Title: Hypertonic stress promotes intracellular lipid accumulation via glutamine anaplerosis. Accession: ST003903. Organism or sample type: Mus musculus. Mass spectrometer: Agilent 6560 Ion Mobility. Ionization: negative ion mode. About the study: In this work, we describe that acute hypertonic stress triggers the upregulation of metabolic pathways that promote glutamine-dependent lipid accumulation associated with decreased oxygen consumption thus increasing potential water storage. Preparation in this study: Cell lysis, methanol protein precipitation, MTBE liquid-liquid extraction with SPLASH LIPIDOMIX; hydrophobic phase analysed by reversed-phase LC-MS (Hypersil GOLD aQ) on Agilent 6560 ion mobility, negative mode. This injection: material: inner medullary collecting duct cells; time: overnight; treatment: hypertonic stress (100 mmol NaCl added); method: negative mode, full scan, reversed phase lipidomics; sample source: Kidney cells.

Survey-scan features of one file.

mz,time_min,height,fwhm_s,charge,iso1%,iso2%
292.9987,7.71,7.8e3,31,-,-,-
493.0214,7.73,9.5e3,118,-,-,-
337.0069,7.73,9.4e3,19,-,-,-
325.2747,7.75,1.1e4,10,-,-,-
304.9988,7.75,1.0e4,15,-,-,-
599.0274,7.75,9.8e3,87,-,-,-
231.0008,7.75,9.1e3,7,-,-,-
242.9920,7.76,1.1e4,17,-,-,-
282.9991,7.76,8.5e3,9,-,-,-
276.9978,7.78,9.6e3,16,-,-,-
327.0049,7.78,8.1e3,21,-,-,-
447.0187,7.80,1.0e4,135,-,-,-
298.9942,7.80,9.8e3,6,-,-,-
232.9850,7.80,8.0e3,90,-,-,-
276.9927,7.81,1.1e4,10,-,-,-
329.0062,7.81,1.0e4,163,-,-,-
305.0204,7.81,9.4e3,37,-,-,-
244.9974,7.81,8.5e3,16,-,-,-
508.3407,7.83,1.5e4,9,1,37,-
335.0059,7.83,1.0e4,66,-,-,-
283.0034,7.83,9.3e3,13,-,-,-
343.0066,7.83,9.1e3,66,-,-,-
347.0084,7.83,8.7e3,173,-,-,-
295.0038,7.83,8.1e3,15,-,-,-
369.0048,7.85,1.1e4,26,-,-,-
303.0042,7.85,9.5e3,57,-,-,-
393.0116,7.85,9.2e3,125,-,-,-
284.9988,7.85,9.1e3,8,-,-,-
337.0074,7.86,9.3e3,6,-,-,-
251.0105,7.86,8.5e3,19,-,-,-
241.0076,7.88,1.2e4,230,-,-,-
399.0147,7.88,9.8e3,7,-,-,-
267.0009,7.88,9.4e3,51,-,-,-
305.0068,7.90,1.0e4,12,-,-,-
560.3717,7.93,1.1e4,9,1,59,-
264.9914,7.93,1.0e4,44,-,-,-
254.9874,7.93,9.5e3,20,-,-,-
297.0037,7.95,8.4e3,16,-,-,-
271.0039,7.95,7.7e3,23,-,-,-
252.9909,7.96,8.4e3,97,-,-,-
311.0055,7.96,8.0e3,96,-,-,-
276.9972,7.98,1.0e4,7,-,-,-
387.0141,7.98,9.7e3,55,-,-,-
483.0231,7.98,8.3e3,7,-,-,-
453.3945,7.99,1.2e4,20,-,-,-
587.0221,7.99,1.1e4,9,-,-,-
573.0309,7.99,8.8e3,21,-,-,-
230.9879,7.99,8.1e3,12,-,-,-
663.0371,7.99,7.8e3,6,-,-,-
435.0134,8.01,1.0e4,178,-,-,-
345.0092,8.01,1.0e4,81,-,-,-
304.9999,8.01,9.1e3,9,-,-,-
353.0103,8.03,8.8e3,5,-,-,-
648.4240,8.04,1.4e4,10,1,52,-
543.0266,8.04,9.5e3,171,-,-,-
539.4673,8.04,7.8e3,24,-,-,-
311.1689,8.06,2.1e4,11,-,-,-
165.0189,8.06,1.8e4,8,-,-,-
185.0280,8.06,1.6e4,10,-,-,-
459.2285,8.06,1.0e4,15,-,-,-
139.0065,8.06,9.9e3,8,-,-,-
127.0399,8.06,7.8e3,14,-,-,-
439.0142,8.08,9.8e3,155,-,-,-
613.0285,8.08,9.3e3,194,-,-,-
523.4721,8.08,8.5e3,14,-,-,-
889.0542,8.08,8.3e3,319,-,-,-
871.0526,8.08,8.2e3,324,-,-,-
265.1475,8.08,7.9e3,6,-,-,-
349.0080,8.09,1.0e4,129,-,-,-
369.0097,8.09,9.1e3,5,-,-,-
823.0473,8.09,8.1e3,131,-,-,-
353.0055,8.11,8.0e3,7,-,-,-
503.0193,8.13,9.2e3,14,-,-,-
389.2699,8.14,1.4e4,7,-,-,-
295.0076,8.16,7.8e3,10,-,-,-
285.0009,8.18,9.6e3,41,-,-,-
425.0155,8.18,8.5e3,31,-,-,-
295.0041,8.19,8.0e3,21,-,-,-
560.3719,8.21,1.8e4,9,1,42,-
264.9913,8.23,1.0e4,23,-,-,-
303.0029,8.24,9.7e3,40,-,-,-
491.0150,8.24,9.6e3,9,-,-,-
315.0064,8.24,9.2e3,98,-,-,-
295.2642,8.24,9.1e3,9,-,-,-
337.0091,8.28,9.5e3,44,-,-,-
296.9970,8.29,8.9e3,15,-,-,-
283.0028,8.31,9.6e3,19,-,-,-
276.9980,8.31,9.5e3,18,-,-,-
244.9965,8.31,8.3e3,15,-,-,-
915.5981,8.34,1.7e4,8,1,68,-
451.0160,8.34,1.1e4,58,-,-,-
369.0064,8.36,1.1e4,21,-,-,-
279.0033,8.36,8.1e3,100,-,-,-
254.9879,8.38,1.0e4,21,-,-,-
255.0039,8.38,7.8e3,8,-,-,-
582.4138,8.41,2.3e4,10,1,38,-
421.0103,8.43,8.9e3,15,-,-,-
495.4411,8.46,1.4e4,15,1,39,-
245.0005,8.46,1.0e4,28,-,-,-
329.0024,8.46,7.9e3,5,-,-,-
242.9909,8.48,1.1e4,25,-,-,-
369.0019,8.48,1.1e4,11,-,-,-
263.0092,8.48,7.8e3,9,-,-,-
165.0405,8.49,8.3e3,8,-,-,-
425.0112,8.49,7.8e3,24,-,-,-
276.9966,8.53,1.2e4,29,-,-,-
407.0064,8.53,8.8e3,5,-,-,-
583.0239,8.53,8.4e3,9,-,-,-
305.0206,8.53,7.8e3,20,-,-,-
543.0225,8.53,7.7e3,5,-,-,-
230.9875,8.56,8.3e3,23,-,-,-
244.9961,8.58,8.6e3,12,-,-,-
325.0030,8.58,8.0e3,10,-,-,-
219.0041,8.64,7.8e3,41,-,-,-
250.9941,8.66,8.0e3,5,-,-,-
273.0097,8.68,1.1e4,72,-,-,-
345.0082,8.68,9.6e3,39,-,-,-
419.0172,8.69,9.5e3,8,-,-,-
231.0043,8.69,8.5e3,23,-,-,-
243.0046,8.69,7.9e3,28,-,-,-
254.9877,8.71,1.1e4,7,-,-,-
186.9994,8.71,9.1e3,233,-,-,-
792.5391,8.73,7.8e3,7,-,-,-
287.0009,8.74,1.1e4,11,-,-,-
808.5339,8.74,1.1e4,20,-,-,-
415.0177,8.74,1.0e4,7,-,-,-
593.4062,8.76,1.2e4,10,-,-,-
158.9771,8.76,9.7e3,24,-,-,-
218.9995,8.76,8.5e3,6,-,-,-
607.0312,8.77,9.9e3,105,-,-,-
523.4719,8.77,8.7e3,22,-,-,-
835.5523,8.77,8.2e3,28,-,-,-
489.0227,8.77,8.2e3,7,-,-,-
553.4811,8.77,7.9e3,19,-,-,-
395.2437,8.79,1.2e4,5,-,-,-
703.0392,8.79,9.5e3,131,-,-,-
1286.7557,8.79,8.9e3,4,-,-,-
381.3369,8.79,7.7e3,35,-,-,-
1269.7649,8.81,1.5e4,7,1,98,-
173.0452,8.81,1.2e4,18,-,-,-
587.0272,8.81,1.0e4,337,-,-,-
525.0237,8.81,1.0e4,73,-,-,-
254.9967,8.81,9.4e3,14,-,-,-
365.0121,8.81,9.4e3,113,-,-,-
489.2719,8.81,9.1e3,16,-,-,-
231.0869,8.81,8.7e3,17,-,-,-
813.0484,8.81,8.6e3,318,-,-,-
230.9992,8.81,8.3e3,7,-,-,-
165.0190,8.82,1.7e4,8,-,-,-
185.0277,8.82,1.3e4,13,-,-,-
707.0388,8.82,1.0e4,322,-,-,-
573.0273,8.82,9.9e3,248,-,-,-
751.0429,8.82,9.5e3,318,-,-,-
185.0817,8.82,9.4e3,14,-,-,-
713.0380,8.82,9.3e3,326,-,-,-
317.1599,8.82,8.5e3,77,-,-,-
431.2279,8.82,8.5e3,23,-,-,-
139.0065,8.82,8.5e3,9,-,-,-
453.3950,8.82,8.0e3,11,-,-,-
387.2017,8.82,7.8e3,14,-,-,-
879.0524,8.82,7.7e3,96,-,-,-
861.0521,8.84,8.6e3,322,-,-,-
459.2275,8.84,8.2e3,25,-,-,-
359.0031,8.86,1.1e4,73,-,-,-
591.0296,8.86,1.1e4,153,-,-,-
729.0406,8.86,9.7e3,328,-,-,-
357.1900,8.86,8.4e3,39,-,-,-
355.2848,8.86,8.4e3,151,-,-,-
834.5492,8.87,1.4e4,32,-,-,-
818.5540,8.87,9.1e3,25,-,-,-
325.0015,8.89,1.1e4,92,-,-,-
503.0160,8.89,9.0e3,12,-,-,-
235.0004,8.89,7.9e3,175,-,-,-
419.0178,8.91,1.0e4,7,-,-,-
427.0142,8.92,9.8e3,10,-,-,-
251.0026,8.92,8.3e3,24,-,-,-
527.0227,8.94,1.1e4,74,-,-,-
267.0059,8.94,9.4e3,21,-,-,-
403.0121,8.99,1.1e4,281,-,-,-
242.9877,8.99,1.0e4,28,-,-,-
399.0119,9.01,1.2e4,72,-,-,-
219.0040,9.01,8.7e3,28,-,-,-
301.0056,9.02,1.3e4,238,-,-,-
345.0112,9.02,1.1e4,22,-,-,-
387.0138,9.02,1.1e4,18,-,-,-
299.0015,9.02,1.1e4,71,-,-,-
461.0193,9.02,9.4e3,34,-,-,-
281.0014,9.04,1.3e4,111,-,-,-
305.0069,9.04,1.1e4,30,-,-,-
274.9986,9.04,1.1e4,138,-,-,-
218.9879,9.04,8.8e3,27,-,-,-
337.0075,9.06,1.1e4,26,-,-,-
303.0057,9.06,1.1e4,10,-,-,-
465.4309,9.07,1.9e4,17,1,41,-
176.9981,9.07,1.3e4,115,-,-,-
297.0020,9.07,1.1e4,54,-,-,-
365.0132,9.07,1.0e4,19,-,-,-
511.0234,9.07,1.0e4,167,-,-,-
231.0044,9.07,1.0e4,29,-,-,-
292.9986,9.07,9.1e3,28,-,-,-
230.9875,9.09,1.0e4,34,-,-,-
263.0099,9.09,9.7e3,11,-,-,-
509.4565,9.09,8.6e3,8,-,-,-
266.9879,9.12,1.0e4,15,-,-,-
624.4241,9.14,2.4e4,9,1,40,-
295.0036,9.14,1.1e4,44,-,-,-
427.0129,9.14,8.5e3,11,-,-,-
375.0101,9.14,8.3e3,7,-,-,-
335.0025,9.16,1.1e4,8,-,-,-
283.0035,9.16,1.0e4,20,-,-,-
345.0059,9.17,8.9e3,15,-,-,-
292.9993,9.17,7.7e3,12,-,-,-
255.0042,9.19,9.8e3,11,-,-,-
296.9980,9.21,8.5e3,9,-,-,-
677.4336,9.24,1.5e4,9,1,46,-
369.3009,9.24,1.3e4,9,-,-,-
162.9826,9.26,1.0e4,113,-,-,-
216.9913,9.29,8.2e3,129,-,-,-
536.3716,9.31,1.3e4,8,1,35,-
813.5980,9.31,1.1e4,9,-,-,-
267.0009,9.31,1.0e4,32,-,-,-
409.0107,9.31,1.0e4,184,-,-,-
337.0274,9.31,1.0e4,10,-,-,-
232.9847,9.31,8.1e3,37,-,-,-
829.5930,9.34,1.9e4,10,1,50,-
387.0177,9.34,1.1e4,9,-,-,-
371.0101,9.34,1.1e4,113,-,-,-
617.0295,9.34,9.9e3,232,-,-,-
244.9972,9.34,9.8e3,30,-,-,-
271.0040,9.34,9.6e3,13,-,-,-
210.9997,9.34,7.9e3,118,-,-,-
241.0076,9.36,1.3e4,49,-,-,-
529.0243,9.36,1.3e4,324,-,-,-
389.0098,9.36,1.2e4,237,-,-,-
345.0093,9.36,1.2e4,35,-,-,-
477.0199,9.36,1.1e4,256,-,-,-
473.0146,9.36,1.1e4,83,-,-,-
295.0035,9.36,1.1e4,22,-,-,-
443.0161,9.36,1.0e4,139,-,-,-
305.0201,9.36,9.4e3,5,-,-,-
1144.9264,9.36,8.6e3,226,-,-,-
311.0063,9.36,8.5e3,71,-,-,-
749.0475,9.36,8.1e3,8,-,-,-
280.9995,9.37,1.6e4,97,-,-,-
401.0099,9.37,1.4e4,254,-,-,-
562.3877,9.37,1.3e4,16,-,-,-
276.9958,9.37,1.3e4,32,-,-,-
335.0062,9.37,1.1e4,131,-,-,-
224.9985,9.37,1.1e4,230,-,-,-
471.0163,9.37,1.0e4,259,-,-,-
273.0096,9.39,1.3e4,33,-,-,-
369.0038,9.39,1.3e4,16,-,-,-
836.5645,9.39,1.0e4,15,1,57,-
347.0071,9.39,9.4e3,75,-,-,-
214.9948,9.39,8.6e3,140,-,-,-
265.0092,9.39,7.9e3,62,-,-,-
254.9877,9.41,1.2e4,39,-,-,-
329.0057,9.41,1.2e4,148,-,-,-
313.0062,9.41,1.1e4,215,-,-,-
379.0095,9.41,1.1e4,188,-,-,-
255.0034,9.41,9.3e3,9,-,-,-
286.9996,9.42,1.4e4,72,-,-,-
353.0075,9.42,1.2e4,111,-,-,-
180.9908,9.42,9.5e3,169,-,-,-
357.0046,9.44,1.2e4,273,-,-,-
303.0026,9.44,1.1e4,41,-,-,-
343.0064,9.44,1.0e4,79,-,-,-
820.5692,9.46,1.2e4,14,1,49,-
296.9985,9.46,1.2e4,4,-,-,-
252.9908,9.46,8.8e3,134,-,-,-
219.0041,9.46,8.4e3,5,-,-,-
325.0040,9.47,1.1e4,26,-,-,-
501.0212,9.49,1.0e4,113,-,-,-
507.0221,9.49,1.0e4,166,-,-,-
727.0386,9.49,9.9e3,322,-,-,-
853.0512,9.49,9.2e3,144,-,-,-
495.4412,9.50,1.7e4,19,-,-,-
337.0084,9.50,1.1e4,23,-,-,-
667.0356,9.50,1.0e4,278,-,-,-
657.0354,9.50,1.0e4,202,-,-,-
791.0451,9.50,9.9e3,324,-,-,-
695.0355,9.50,9.7e3,243,-,-,-
765.0438,9.50,9.6e3,320,-,-,-
781.0455,9.50,9.0e3,308,-,-,-
851.0503,9.50,9.0e3,174,-,-,-
863.0531,9.50,8.9e3,322,-,-,-
881.0534,9.50,8.1e3,246,-,-,-
945.0588,9.50,7.7e3,320,-,-,-
659.0341,9.52,1.2e4,130,-,-,-
563.0250,9.52,1.1e4,328,-,-,-
559.0266,9.52,1.1e4,234,-,-,-
743.0409,9.52,1.0e4,309,-,-,-
647.0331,9.52,9.9e3,211,-,-,-
801.0468,9.52,9.9e3,320,-,-,-
841.0494,9.52,9.8e3,281,-,-,-
717.0406,9.52,9.3e3,329,-,-,-
111.0450,9.52,9.3e3,22,-,-,-
829.0495,9.52,9.3e3,323,-,-,-
825.0486,9.52,9.0e3,325,-,-,-
883.0537,9.52,9.0e3,242,-,-,-
231.0870,9.52,9.0e3,9,-,-,-
809.0471,9.52,8.8e3,181,-,-,-
903.0557,9.52,8.3e3,322,-,-,-
535.0218,9.54,1.1e4,322,-,-,-
635.0327,9.54,1.1e4,322,-,-,-
691.0368,9.54,1.1e4,318,-,-,-
567.0245,9.54,1.1e4,323,-,-,-
627.0306,9.54,1.0e4,322,-,-,-
571.0274,9.54,1.0e4,164,-,-,-
687.0373,9.54,1.0e4,322,-,-,-
703.0399,9.54,1.0e4,128,-,-,-
491.0198,9.54,9.9e3,48,-,-,-
741.0401,9.54,9.9e3,320,-,-,-
521.0224,9.54,9.5e3,333,-,-,-
783.0450,9.54,9.4e3,321,-,-,-
603.0302,9.54,9.4e3,299,-,-,-
753.0433,9.54,9.4e3,320,-,-,-
887.0536,9.54,8.8e3,323,-,-,-
778.5039,9.54,8.4e3,13,-,-,-
859.0514,9.54,8.3e3,271,-,-,-
911.0563,9.54,8.2e3,317,-,-,-
921.0568,9.54,8.2e3,249,-,-,-
865.5021,9.55,2.4e4,11,1,63,-
185.0277,9.55,2.1e4,8,-,-,-
139.0068,9.55,1.3e4,8,-,-,-
459.2290,9.55,1.2e4,11,-,-,-
265.1482,9.55,1.2e4,5,-,-,-
917.5394,9.55,1.1e4,8,-,-,-
543.0265,9.55,1.1e4,152,-,-,-
485.0175,9.55,1.1e4,236,-,-,-
671.0367,9.55,1.1e4,318,-,-,-
523.0218,9.55,1.1e4,201,-,-,-
605.0299,9.55,1.1e4,308,-,-,-
699.0385,9.55,1.1e4,318,-,-,-
705.0388,9.55,1.0e4,327,-,-,-
775.0439,9.55,1.0e4,324,-,-,-
615.0303,9.55,1.0e4,160,-,-,-
397.2076,9.55,9.8e3,7,-,-,-
387.2016,9.55,9.8e3,13,-,-,-
823.0476,9.55,9.8e3,146,-,-,-
723.0397,9.55,9.7e3,328,-,-,-
721.0407,9.55,9.6e3,328,-,-,-
357.1890,9.55,9.3e3,20,-,-,-
403.1970,9.55,9.1e3,9,-,-,-
345.1554,9.55,9.0e3,11,-,-,-
849.0513,9.55,8.9e3,208,-,-,-
865.0523,9.55,8.8e3,320,-,-,-
873.0522,9.55,8.6e3,320,-,-,-
867.0525,9.55,8.6e3,320,-,-,-
479.4456,9.55,8.3e3,9,-,-,-
445.2422,9.55,8.3e3,10,-,-,-
453.3943,9.55,8.3e3,46,-,-,-
931.0575,9.55,8.1e3,157,-,-,-
891.0537,9.55,8.1e3,317,-,-,-
565.5170,9.55,8.0e3,20,-,-,-
899.0555,9.55,8.0e3,327,-,-,-
915.0555,9.55,7.9e3,295,-,-,-
447.2222,9.55,7.9e3,10,-,-,-
979.0620,9.55,7.9e3,151,-,-,-
949.0597,9.55,7.8e3,240,-,-,-
1270.7608,9.57,1.8e4,6,1,75,-
1253.7712,9.57,1.5e4,6,1,80,-
173.0453,9.57,1.2e4,12,-,-,-
611.0301,9.57,1.2e4,322,-,-,-
609.0301,9.57,1.2e4,319,-,-,-
846.5857,9.57,1.1e4,13,1,61,-
493.0217,9.57,1.1e4,149,-,-,-
373.1863,9.57,1.1e4,15,-,-,-
693.0375,9.57,1.1e4,187,-,-,-
593.0299,9.57,1.1e4,323,-,-,-
733.0413,9.57,1.1e4,245,-,-,-
679.0353,9.57,1.1e4,207,-,-,-
637.0327,9.57,1.1e4,324,-,-,-
641.0327,9.57,1.0e4,330,-,-,-
573.0281,9.57,1.0e4,102,-,-,-
431.2277,9.57,1.0e4,15,-,-,-
761.0429,9.57,1.0e4,197,-,-,-
701.0384,9.57,9.8e3,320,-,-,-
415.2326,9.57,9.7e3,13,-,-,-
805.0462,9.57,9.7e3,320,-,-,-
757.0430,9.57,9.7e3,325,-,-,-
795.0460,9.57,9.7e3,263,-,-,-
553.4804,9.57,9.6e3,13,-,-,-
685.0375,9.57,9.6e3,318,-,-,-
833.0495,9.57,9.5e3,239,-,-,-
793.0456,9.57,9.4e3,322,-,-,-
803.0472,9.57,9.4e3,158,-,-,-
885.0538,9.57,9.3e3,243,-,-,-
787.0453,9.57,9.3e3,322,-,-,-
817.0485,9.57,9.3e3,252,-,-,-
807.0470,9.57,8.9e3,324,-,-,-
839.0493,9.57,8.6e3,321,-,-,-
877.0537,9.57,8.6e3,310,-,-,-
837.0491,9.57,8.6e3,320,-,-,-
827.0492,9.57,8.5e3,323,-,-,-
875.0538,9.57,8.4e3,188,-,-,-
901.0548,9.57,8.4e3,241,-,-,-
937.0577,9.57,8.2e3,242,-,-,-
955.0599,9.57,7.8e3,275,-,-,-
431.0140,9.59,1.2e4,285,-,-,-
